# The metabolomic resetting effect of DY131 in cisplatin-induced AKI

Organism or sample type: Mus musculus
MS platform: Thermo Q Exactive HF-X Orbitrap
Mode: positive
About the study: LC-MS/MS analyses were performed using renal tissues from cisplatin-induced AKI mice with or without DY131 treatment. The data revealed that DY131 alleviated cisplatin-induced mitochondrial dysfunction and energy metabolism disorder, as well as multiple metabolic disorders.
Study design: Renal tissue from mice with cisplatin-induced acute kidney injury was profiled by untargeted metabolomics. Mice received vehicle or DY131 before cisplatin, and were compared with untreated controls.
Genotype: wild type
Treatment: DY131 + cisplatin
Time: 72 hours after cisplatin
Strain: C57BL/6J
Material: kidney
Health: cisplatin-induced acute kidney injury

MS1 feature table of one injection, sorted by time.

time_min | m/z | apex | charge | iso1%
1.65 | 600.5 | 5.1e4 | - | -
1.66 | 90.1 | 1.6e5 | - | -
1.66 | 98.1 | 1.0e5 | - | -
1.66 | 82.1 | 7.5e4 | - | -
1.68 | 126.1 | 3.8e5 | - | -
1.68 | 140.1 | 3.1e5 | - | -
1.68 | 256.3 | 2.3e5 | - | -
1.68 | 96.1 | 2.2e5 | - | -
1.68 | 185.2 | 1.3e5 | - | -
1.68 | 162.1 | 1.3e5 | - | -
1.69 | 762.6 | 3.8e5 | - | -
1.71 | 182.2 | 8.8e4 | - | -
1.71 | 165.1 | 4.0e4 | - | -
1.72 | 564.4 | 4.0e5 | 1 | 28
1.72 | 296.1 | 2.9e5 | - | -
1.72 | 143.1 | 7.6e4 | - | -
1.74 | 779.6 | 2.5e5 | - | -
1.74 | 368.4 | 7.5e4 | - | -
1.75 | 747.6 | 2.0e5 | - | -
1.75 | 730.5 | 1.5e5 | - | -
1.75 | 150.1 | 1.3e5 | - | -
1.75 | 89.1 | 1.1e5 | - | -
1.77 | 74.1 | 1.5e5 | - | -
1.77 | 648.4 | 1.1e5 | - | -
1.77 | 443.3 | 8.3e4 | - | -
1.78 | 256.3 | 3.2e5 | - | -
1.78 | 465.3 | 8.4e4 | - | -
1.80 | 623.5 | 8.0e4 | - | -
1.80 | 188.1 | 7.2e4 | - | -
1.81 | 84.1 | 2.4e5 | - | -
1.81 | 371.2 | 7.1e4 | - | -
1.83 | 692.4 | 1.3e5 | - | -
1.84 | 727.5 | 1.2e5 | - | -
1.87 | 90.1 | 1.6e5 | - | -
1.87 | 154.1 | 4.5e4 | - | -
1.91 | 608.4 | 3.8e5 | 1 | 39
1.91 | 628.5 | 9.1e4 | - | -
1.92 | 199.1 | 1.0e5 | - | -
1.92 | 177.1 | 9.0e4 | - | -
1.94 | 210.2 | 2.0e5 | - | -
1.94 | 625.5 | 1.4e5 | - | -
1.95 | 791.6 | 3.9e5 | - | -
1.95 | 85.1 | 1.3e5 | - | -
1.97 | 340.0 | 5.4e4 | - | -
1.98 | 74.1 | 1.4e5 | - | -
1.98 | 89.1 | 1.0e5 | - | -
1.98 | 401.8 | 6.7e4 | - | -
2.00 | 726.5 | 2.8e5 | 1 | 36
2.00 | 754.5 | 1.5e5 | - | -
2.00 | 626.5 | 8.4e4 | - | -
2.00 | 137.1 | 5.8e4 | - | -
2.00 | 158.1 | 5.0e4 | - | -
2.03 | 423.3 | 1.3e5 | - | -
2.04 | 652.4 | 3.6e5 | 1 | 33
2.04 | 465.3 | 9.6e4 | - | -
2.06 | 445.3 | 9.5e4 | - | -
2.07 | 104.1 | 1.5e5 | - | -
2.09 | 140.1 | 2.9e5 | - | -
2.09 | 84.1 | 2.1e5 | - | -
2.10 | 241.0 | 1.2e5 | - | -
2.13 | 166.0 | 2.1e5 | - | -
2.13 | 171.1 | 1.9e5 | - | -
2.13 | 160.0 | 5.8e4 | - | -
2.15 | 148.1 | 8.6e4 | - | -
2.15 | 188.1 | 5.2e4 | - | -
2.16 | 162.1 | 2.5e5 | - | -
2.16 | 302.3 | 2.4e5 | - | -
2.18 | 232.1 | 1.2e5 | - | -
2.18 | 697.4 | 1.1e5 | - | -
2.18 | 85.1 | 9.5e4 | - | -
2.18 | 487.3 | 8.2e4 | - | -
2.19 | 753.6 | 1.1e5 | - | -
2.21 | 96.1 | 1.9e5 | - | -
2.21 | 399.7 | 7.4e4 | - | -
2.22 | 399.2 | 2.0e5 | - | -
2.22 | 207.2 | 9.5e4 | - | -
2.24 | 696.4 | 3.2e5 | - | -
2.24 | 194.2 | 1.2e5 | - | -
2.25 | 251.1 | 1.0e5 | - | -
2.25 | 779.6 | 9.0e4 | - | -
2.27 | 337.3 | 1.2e5 | - | -
2.27 | 509.3 | 6.5e4 | - | -
2.28 | 199.1 | 2.3e5 | - | -
2.28 | 185.2 | 8.8e4 | - | -
2.28 | 775.5 | 6.7e4 | - | -
2.31 | 90.1 | 1.9e5 | - | -
2.33 | 470.1 | 6.0e4 | - | -
2.34 | 83.1 | 3.0e5 | - | -
2.34 | 718.6 | 2.5e5 | - | -
2.34 | 599.5 | 1.4e5 | 1 | 61
2.34 | 81.0 | 9.9e4 | - | -
2.34 | 211.1 | 8.0e4 | - | -
2.34 | 601.5 | 7.2e4 | - | -
2.36 | 754.5 | 1.7e5 | - | -
2.36 | 370.7 | 1.3e5 | - | -
2.36 | 161.1 | 3.9e4 | - | -
2.37 | 366.3 | 3.5e5 | - | -
2.37 | 700.5 | 1.5e5 | - | -
2.37 | 102.1 | 1.4e5 | - | -
2.37 | 340.1 | 1.2e5 | - | -
2.37 | 412.7 | 9.0e4 | - | -
2.37 | 218.1 | 6.7e4 | - | -
2.39 | 421.3 | 2.7e5 | - | -
2.39 | 719.6 | 1.3e5 | - | -
2.39 | 703.5 | 8.6e4 | - | -
2.40 | 379.7 | 1.9e5 | - | -
2.40 | 421.8 | 1.5e5 | - | -
2.40 | 100.1 | 1.1e5 | - | -
2.42 | 721.6 | 1.2e5 | - | -
2.42 | 212.1 | 1.1e5 | - | -
2.42 | 701.5 | 5.1e4 | - | -
2.43 | 702.5 | 1.6e5 | - | -
2.43 | 160.1 | 8.9e4 | - | -
2.43 | 209.2 | 4.2e4 | - | -
2.45 | 167.1 | 1.0e5 | - | -
2.46 | 731.5 | 1.9e5 | - | -
2.46 | 704.5 | 8.1e4 | - | -
2.48 | 716.5 | 4.0e5 | - | -
2.48 | 326.1 | 1.6e5 | - | -
2.48 | 258.1 | 1.3e5 | - | -
2.48 | 692.6 | 7.8e4 | - | -
2.48 | 82.1 | 4.0e4 | - | -
2.49 | 150.1 | 3.5e5 | - | -
2.49 | 138.1 | 1.6e5 | - | -
2.49 | 132.1 | 1.5e5 | - | -
2.49 | 235.1 | 1.3e5 | - | -
2.49 | 116.1 | 8.7e4 | - | -
2.49 | 105.0 | 5.0e4 | - | -
2.51 | 260.1 | 1.4e5 | - | -
2.51 | 470.1 | 5.2e4 | - | -
2.52 | 401.8 | 2.2e5 | - | -
2.52 | 288.3 | 1.2e5 | - | -
2.52 | 109.1 | 9.9e4 | - | -
2.52 | 303.1 | 7.6e4 | - | -
2.52 | 575.5 | 6.8e4 | - | -
2.52 | 166.1 | 5.8e4 | - | -
2.52 | 183.1 | 3.3e4 | - | -
2.54 | 137.0 | 3.4e5 | - | -
2.54 | 443.3 | 2.8e5 | - | -
2.54 | 720.6 | 2.4e5 | - | -
2.54 | 717.5 | 1.9e5 | - | -
2.54 | 90.1 | 1.8e5 | - | -
2.54 | 210.2 | 1.7e5 | - | -
2.54 | 392.7 | 1.5e5 | - | -
2.54 | 323.1 | 4.1e4 | - | -
2.54 | 152.1 | 3.8e4 | - | -
2.56 | 285.1 | 3.0e5 | 1 | 17
2.56 | 208.2 | 2.5e5 | - | -
2.56 | 138.1 | 1.8e5 | - | -
2.56 | 253.1 | 1.2e5 | - | -
2.56 | 205.1 | 8.0e4 | - | -
2.56 | 692.6 | 6.4e4 | - | -
2.57 | 97.0 | 3.1e5 | - | -
2.57 | 112.1 | 2.0e5 | - | -
2.57 | 81.0 | 1.3e5 | - | -
2.57 | 160.1 | 1.2e5 | - | -
2.57 | 247.1 | 8.7e4 | - | -
2.57 | 144.1 | 7.0e4 | - | -
2.57 | 186.1 | 6.2e4 | - | -
2.59 | 83.1 | 3.9e5 | - | -
2.59 | 191.1 | 3.4e5 | - | -
2.59 | 165.1 | 3.2e5 | - | -
2.59 | 99.1 | 2.8e5 | - | -
2.59 | 169.1 | 2.5e5 | - | -
2.59 | 84.1 | 2.0e5 | - | -
2.59 | 201.0 | 1.9e5 | - | -
2.59 | 210.2 | 1.8e5 | - | -
2.59 | 443.8 | 1.4e5 | - | -
2.59 | 178.1 | 1.1e5 | - | -
2.59 | 98.1 | 9.8e4 | - | -
2.59 | 185.2 | 8.3e4 | - | -
2.59 | 143.1 | 7.8e4 | - | -
2.59 | 237.2 | 7.7e4 | - | -
2.60 | 151.1 | 3.1e5 | - | -
2.60 | 88.1 | 1.6e5 | - | -
2.60 | 339.3 | 1.4e5 | - | -
2.62 | 129.1 | 2.5e5 | - | -
2.62 | 866.6 | 2.5e5 | 1 | 68
2.62 | 154.1 | 2.1e5 | - | -
2.62 | 557.3 | 2.1e5 | - | -
2.62 | 290.1 | 1.5e5 | - | -
2.62 | 862.6 | 1.5e5 | - | -
2.62 | 283.1 | 1.1e5 | - | -
2.62 | 574.3 | 9.9e4 | - | -
2.62 | 159.1 | 6.2e4 | - | -
2.63 | 74.1 | 1.3e5 | - | -
2.63 | 193.1 | 7.6e4 | - | -
2.63 | 272.3 | 5.3e4 | - | -
2.65 | 342.3 | 3.3e5 | - | -
2.65 | 352.2 | 1.6e5 | - | -
2.65 | 167.2 | 1.0e5 | - | -
2.66 | 340.3 | 3.8e5 | - | -
2.66 | 465.3 | 3.0e5 | - | -
2.68 | 256.3 | 2.7e5 | - | -
2.68 | 423.8 | 2.2e5 | - | -
2.68 | 633.5 | 1.5e5 | - | -
2.69 | 858.6 | 3.6e5 | - | -
2.69 | 852.6 | 3.3e5 | - | -
2.69 | 508.3 | 1.9e5 | - | -
2.69 | 338.3 | 1.6e5 | - | -
